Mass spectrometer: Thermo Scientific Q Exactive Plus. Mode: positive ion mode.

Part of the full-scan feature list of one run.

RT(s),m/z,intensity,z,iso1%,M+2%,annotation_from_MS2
815,467.3573,1.3e7,-,-,-,C24H51O8+
815,702.4989,6.0e6,1,44,-,
815,281.2473,4.3e6,1,17,-,C18H33O2+
816,440.3577,2.6e8,1,25,4,C22H50NO7+
816,396.3317,2.4e8,1,22,3,
816,335.2789,4.5e7,1,21,2,
816,308.2793,3.6e7,1,18,2,
816,401.2870,3.5e7,1,20,-,
816,379.3051,3.4e7,1,22,3,C20H43O6+
816,423.3311,2.2e7,-,-,-,
816,445.3131,2.1e7,1,28,-,
816,291.2528,1.9e7,1,18,-,
816,357.2609,1.7e7,1,20,-,
816,313.2347,1.1e7,1,14,-,
816,790.5876,4.7e6,1,46,13,
816,151.0964,4.3e6,-,-,-,
817,352.3055,1.2e8,1,18,2,
817,269.2474,9.3e6,1,19,-,C17H33O2+
817,434.3216,6.7e6,2,53,-,
820,356.2794,1.7e7,1,21,-,C20H38NO4+
820,400.3056,1.2e7,1,25,-,
820,762.5564,7.6e6,1,42,10,
820,361.2348,5.0e6,1,21,-,
820,444.3317,4.8e6,1,24,-,
821,718.5300,1.5e7,1,38,9,C35H76NO13+
824,674.5038,2.7e7,1,37,8,
825,630.4776,6.1e7,1,35,8,
826,586.4515,1.5e8,1,33,7,
826,591.4068,7.3e6,1,32,-,
826,569.4251,6.3e6,1,29,-,
828,214.2162,5.4e6,1,13,-,C13H28NO+
828,456.3342,4.3e6,2,57,-,
828,542.4250,2.4e8,1,31,6,
828,547.3803,1.2e7,1,29,6,
828,525.3986,9.9e6,1,30,-,C27H57O9+
828,411.3504,5.6e6,-,-,-,
828,434.3212,5.4e6,2,42,-,
828,786.2012,4.5e6,1,43,-,
830,498.3991,3.7e8,1,28,5,
830,503.3543,2.0e7,1,26,4,
830,481.3727,1.7e7,1,26,4,
830,628.4620,4.8e6,1,26,-,
831,380.3001,5.5e6,1,21,-,
832,454.3731,5.1e8,1,26,4,
832,459.3284,3.7e7,1,25,3,
832,437.3467,2.7e7,1,22,-,
832,762.5555,6.7e6,1,41,-,
832,424.3261,5.7e6,1,22,-,
832,482.4039,4.2e6,1,27,-,C25H56NO7+
832,718.5297,1.4e7,1,41,10,
832,584.4359,9.0e6,1,30,-,C29H62NO10+
833,410.3469,4.0e8,1,23,3,
833,415.3022,5.8e7,1,27,4,
833,393.3204,4.2e7,1,22,3,C21H45O6+
833,459.3461,6.1e6,1,32,-,
833,438.3782,4.7e6,1,22,-,
834,349.2943,3.0e7,1,20,2,
834,674.5035,2.4e7,1,39,8,
834,540.4093,1.4e7,1,28,-,
835,366.3209,1.0e8,1,21,3,
835,371.2762,1.5e7,1,21,-,
835,630.4773,4.5e7,1,34,8,
835,322.2947,2.8e7,1,17,2,C17H40NO4+
835,496.3833,2.2e7,1,27,-,
835,305.2681,1.7e7,1,17,-,C17H37O4+
835,327.2500,5.8e6,-,-,-,
836,586.4512,8.5e7,1,33,7,
836,591.4066,6.5e6,1,34,6,
837,283.2627,1.5e8,1,20,2,
837,265.2522,2.4e7,1,19,-,C18H33O+
837,547.3802,1.0e7,1,33,-,
837,359.2938,6.5e6,1,27,-,Lithocholic acid; C24H40O3 [M+H-H2O]+
838,542.4249,1.2e8,1,31,6,
838,452.3573,3.1e7,1,24,-,
839,498.3989,2.3e8,1,28,5,
839,503.3542,1.4e7,1,27,6,
839,463.3419,1.0e7,2,48,-,
839,481.3726,7.5e6,1,28,-,
839,454.3730,3.2e8,1,25,4,C23H52NO7+
839,459.3283,3.9e7,1,24,4,
839,437.3465,1.8e7,1,24,4,
840,410.3469,3.2e8,1,23,3,C21H48NO6+
840,366.3209,1.2e8,1,20,3,
840,415.3022,4.4e7,1,23,3,
840,349.2943,3.7e7,1,19,2,
840,408.3314,3.0e7,1,22,-,
840,393.3203,2.7e7,1,21,3,
840,322.2948,2.3e7,1,19,-,
840,305.2682,1.8e7,1,19,-,
840,371.2763,1.7e7,1,22,-,
840,441.3290,1.6e7,2,39,-,
840,327.2501,8.7e6,1,19,-,
840,688.5192,7.1e6,1,38,8,
840,438.3783,4.2e6,-,-,-,
841,512.3785,4.3e6,1,28,-,
842,324.2895,7.6e7,1,21,2,C20H38NO2+
842,364.3055,1.1e7,1,19,-,C19H42NO5+
842,644.4934,1.1e7,1,34,8,
842,820.5979,9.1e6,1,46,15,
842,110.0199,5.7e6,-,-,-,
